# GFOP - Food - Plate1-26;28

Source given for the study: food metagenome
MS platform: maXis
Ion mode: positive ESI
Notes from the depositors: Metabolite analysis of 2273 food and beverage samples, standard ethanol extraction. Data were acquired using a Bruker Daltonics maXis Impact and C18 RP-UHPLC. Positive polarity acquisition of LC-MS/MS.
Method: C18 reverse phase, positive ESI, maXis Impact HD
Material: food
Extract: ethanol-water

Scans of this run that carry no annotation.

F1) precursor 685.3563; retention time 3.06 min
strong (>30%): 317.1464 622.0293 685.3467
medium (5-30%): 183.1483 212.1037 256.1265 300.1203 318.1516 341.2213 369.2144

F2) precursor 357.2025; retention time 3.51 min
strong (>30%): 136.0751
medium (5-30%): 86.0974 91.0536 119.0491 137.0801 183.1126 200.1378 239.1483 275.1513 347.1555

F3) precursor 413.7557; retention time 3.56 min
strong (>30%): 127.0854 155.0807
medium (5-30%): 116.0769 120.0797 147.1124 156.0834 197.1311 243.1388 244.1656 353.1820

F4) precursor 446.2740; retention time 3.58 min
strong (>30%): 169.1329 197.1283
medium (5-30%): 70.0659 127.0862 155.0818 170.1366 226.1550 312.1667 336.2046 393.2230

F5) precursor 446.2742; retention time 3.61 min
strong (>30%): 169.1332
medium (5-30%): 70.0661 127.0872 155.0821 170.1368 197.1274 254.1500 312.1659 336.2042 393.2245

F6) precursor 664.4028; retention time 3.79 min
strong (>30%): 129.1016 408.2605 436.2549 549.3397 550.3420 664.4020
medium (5-30%): 337.1863 437.2586 450.2704 521.3439

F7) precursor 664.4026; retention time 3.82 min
strong (>30%): 129.1016 408.2598 436.2551 521.3436 549.3389 550.3422 664.4020
medium (5-30%): 337.1866 437.2577 450.2702

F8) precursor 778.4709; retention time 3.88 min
strong (>30%): 213.1237 449.2767 548.3449 549.3477 566.3539
medium (5-30%): 251.1377 350.2085 450.2785 467.2858 760.4600

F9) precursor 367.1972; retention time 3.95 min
strong (>30%): 136.0755 278.1114
medium (5-30%): 84.0427 86.0977 137.0797 197.1266 233.0892 250.1166 261.0867 279.1160

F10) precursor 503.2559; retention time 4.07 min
strong (>30%): 230.1131
medium (5-30%): 70.0658 133.0602 136.0751 213.0872 217.1337 231.1162 233.1266 261.1236 403.2014

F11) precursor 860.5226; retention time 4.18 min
strong (>30%): 549.3383 860.5238
medium (5-30%): 436.2551 521.3433 550.3413 745.4592 746.4645
weak (<5%): 337.1877 408.2624 450.2720

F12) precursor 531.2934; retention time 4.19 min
strong (>30%): 155.0812 229.1543
medium (5-30%): 70.0659 127.0862 230.1573 284.1389 302.1493
weak (<5%): 120.0800 217.1328 376.2231

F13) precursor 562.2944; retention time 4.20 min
strong (>30%): 226.1542 263.1385
medium (5-30%): 70.0661 120.0802 129.1016 217.1330 264.1414 326.1707 373.2234 536.2858

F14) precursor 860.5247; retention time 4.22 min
strong (>30%): 549.3405 860.5242
medium (5-30%): 408.2592 436.2569 521.3456 550.3408 745.4604 746.4633
weak (<5%): 197.1278 437.2587

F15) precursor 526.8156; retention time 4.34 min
strong (>30%): 229.1544
medium (5-30%): 70.0654 86.0982 155.0827 169.1325 197.1279 230.1619 313.6963 342.2103 398.7426

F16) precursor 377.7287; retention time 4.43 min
strong (>30%): 169.1329 197.1282 296.1963
medium (5-30%): 70.0655 184.1377 198.1320 263.1392 294.1825 297.1999 367.2687

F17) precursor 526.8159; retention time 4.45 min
strong (>30%): 155.0814 183.1491 211.1440 342.2037 342.7044 390.7296 391.2300 404.7274 405.2283 410.2520

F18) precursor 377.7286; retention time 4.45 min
strong (>30%): 169.1328 197.1280 296.1967
medium (5-30%): 70.0658 170.1363 184.1398 198.1311 263.1392 294.1805 297.2003

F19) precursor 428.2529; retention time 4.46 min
strong (>30%): 70.0658 169.1323 171.1116 197.1291 199.1063 263.1381 296.1962 298.1764 397.2448
medium (5-30%): 369.2478

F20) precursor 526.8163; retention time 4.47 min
strong (>30%): 70.0657 155.0790 183.1465 342.2031 342.7033 390.7306 391.2340 404.7267 405.2298 410.2499

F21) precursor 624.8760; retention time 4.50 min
strong (>30%): 622.0285
medium (5-30%): 169.1332 540.0052 623.0317
weak (<5%): 197.1281 229.1536 393.9703 475.9945 477.9889 558.0164

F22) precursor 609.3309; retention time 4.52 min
strong (>30%): 230.1118
medium (5-30%): 136.0741 155.0820 185.1652 213.0866 213.1592 217.1322 252.1353 337.2235 365.2163

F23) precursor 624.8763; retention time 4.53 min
strong (>30%): 622.0285
medium (5-30%): 169.1330 197.1278 229.1545 540.0046 623.0315
weak (<5%): 475.9944 477.9893 558.0159 624.8767

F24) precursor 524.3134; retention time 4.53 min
strong (>30%): 136.0754 249.1600
medium (5-30%): 86.0971 137.0784 240.0963 258.1089 277.1525 288.2023 371.1931 514.3730

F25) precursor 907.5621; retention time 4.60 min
strong (>30%): 453.2454 566.3304 567.3322 679.4152 907.5637
medium (5-30%): 340.1611 538.3340 549.3061 651.4167 680.4160

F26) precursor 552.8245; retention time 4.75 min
strong (>30%): 136.0753 193.0967 221.0910
medium (5-30%): 86.0964 194.1007 258.1076 288.2032 371.1924 401.2872 514.3732

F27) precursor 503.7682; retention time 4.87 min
strong (>30%): 351.6807 352.1770 425.2115 425.7137 481.7522 482.2572
medium (5-30%): 402.2142 402.7104 426.2194 482.7612

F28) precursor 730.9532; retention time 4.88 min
strong (>30%): 169.1331 197.1282 615.8711 730.9527
medium (5-30%): 231.1696 310.2119 510.8021 559.3290 616.3721 672.4128

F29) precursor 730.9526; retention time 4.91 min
strong (>30%): 169.1331 197.1281 730.9527
medium (5-30%): 231.1702 310.2124 510.8028 559.3292 615.8715 616.3714 672.4139

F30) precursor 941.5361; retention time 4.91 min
strong (>30%): 136.0750 292.1289 421.1717 941.5361
medium (5-30%): 181.0968 441.3076 730.3764 730.9518 731.4534 825.9535

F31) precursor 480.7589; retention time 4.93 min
strong (>30%): 136.0753
medium (5-30%): 70.0662 86.0964 169.1332 181.0968 230.1134 292.1281 421.1720 457.7330 471.7329

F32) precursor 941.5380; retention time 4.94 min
strong (>30%): 136.0750 292.1288 421.1711 441.3078 941.5374
medium (5-30%): 169.1338 181.0968 231.1695 730.3763 731.4507

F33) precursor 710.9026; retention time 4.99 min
strong (>30%): 199.1078 227.1022 326.1717 491.2485 686.4370
medium (5-30%): 166.0860 265.1536 392.2485 615.3964 687.4374

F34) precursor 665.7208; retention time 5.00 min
strong (>30%): 622.0286
medium (5-30%): 86.0969 136.0744 169.1311 231.1708 249.1598 258.1086 292.1277 405.2120 623.0316

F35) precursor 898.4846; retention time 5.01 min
strong (>30%): 227.1018 230.1148 296.1966 340.1875 395.2643 489.2391 583.3241 707.4106 725.4189 726.4225

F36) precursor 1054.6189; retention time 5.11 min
strong (>30%): 292.1291 421.1734 441.3066 647.3402 1054.6208
medium (5-30%): 136.0756 227.1753 258.1079 518.2988 648.3403

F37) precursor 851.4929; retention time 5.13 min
strong (>30%): 169.1327 231.1706 338.1356 409.2078 437.2045 441.3092 550.2888
medium (5-30%): 183.1489 438.2065 522.2910

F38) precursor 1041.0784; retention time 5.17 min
strong (>30%): 229.1544
medium (5-30%): 230.1577 340.1604 342.2369 453.2482 566.3276 613.3322 869.9655 870.4617 875.4680

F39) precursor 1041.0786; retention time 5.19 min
strong (>30%): 229.1547
medium (5-30%): 230.1578 340.1608 342.2404 453.2456 566.3294 869.9592 870.4573 875.4671 927.0027

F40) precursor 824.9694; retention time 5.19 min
strong (>30%): 227.1025 265.1540 326.1701 491.2495
medium (5-30%): 136.0726 199.1083 245.1286 471.2234 492.2481 735.3712

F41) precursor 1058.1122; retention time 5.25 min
strong (>30%): 136.0753 169.1328 197.1279 213.1594 231.1709 292.1299 310.2123 441.3077 730.9524 731.4528

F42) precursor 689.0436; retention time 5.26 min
strong (>30%): 187.1076
medium (5-30%): 136.0746 142.0870 188.1095 215.1038 401.2867 514.3708 617.3422 617.6786 642.4271

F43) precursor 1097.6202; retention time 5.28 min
strong (>30%): 229.1542
medium (5-30%): 230.1547 340.1627 342.2401 453.2455 566.3290 926.5034 927.0033 927.5042 988.5470

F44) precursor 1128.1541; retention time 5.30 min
strong (>30%): 261.1599 374.2438 794.4081 1128.1536
medium (5-30%): 233.1651 421.1732 441.3074 537.3076 665.3672 795.4079

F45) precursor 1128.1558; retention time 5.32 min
strong (>30%): 233.1644 261.1592 374.2440 441.3062 794.4083 1128.1543
medium (5-30%): 292.1291 405.2110 421.1719 795.4143

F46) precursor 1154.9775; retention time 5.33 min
strong (>30%): 441.3079 519.2601 604.3156 677.8526 730.9531 734.3946 734.8938 1001.0189 1001.5195 1151.6948

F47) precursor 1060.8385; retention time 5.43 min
strong (>30%): 244.1655 726.8978 727.3998 727.8997
medium (5-30%): 340.1620 541.3051 869.9672 870.4694 875.4578 935.5540

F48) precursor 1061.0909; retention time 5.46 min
strong (>30%): 340.1596 726.8941 727.4030 727.9011
medium (5-30%): 244.1674 296.1976 541.2988 613.3335 870.4666 935.5632

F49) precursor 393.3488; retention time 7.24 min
strong (>30%): 393.3470
medium (5-30%): 307.3116
weak (<5%): 274.9708 308.3167

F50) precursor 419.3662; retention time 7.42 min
strong (>30%): 419.3630
medium (5-30%): 333.3282 334.3317

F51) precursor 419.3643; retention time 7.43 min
strong (>30%): 419.3621
medium (5-30%): 333.3290 334.3327

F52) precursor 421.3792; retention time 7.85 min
strong (>30%): 421.3803
medium (5-30%): 335.3436
weak (<5%): 336.3538 419.2863

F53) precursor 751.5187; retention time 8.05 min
strong (>30%): 751.5215
medium (5-30%): 291.2265
weak (<5%): 247.1977

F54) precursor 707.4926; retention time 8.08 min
strong (>30%): 707.4951
medium (5-30%): 291.2264
weak (<5%): 133.0827

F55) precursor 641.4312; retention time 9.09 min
strong (>30%): 641.4372

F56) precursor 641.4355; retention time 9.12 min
strong (>30%): 641.4359

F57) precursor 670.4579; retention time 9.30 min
strong (>30%): 670.4573
medium (5-30%): 667.3973 668.4005

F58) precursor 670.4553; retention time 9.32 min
strong (>30%): 670.4565
medium (5-30%): 667.4055
weak (<5%): 447.2885 668.4119

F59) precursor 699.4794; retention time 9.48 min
strong (>30%): 699.4749

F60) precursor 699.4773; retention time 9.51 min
strong (>30%): 699.4782
weak (<5%): 698.9698
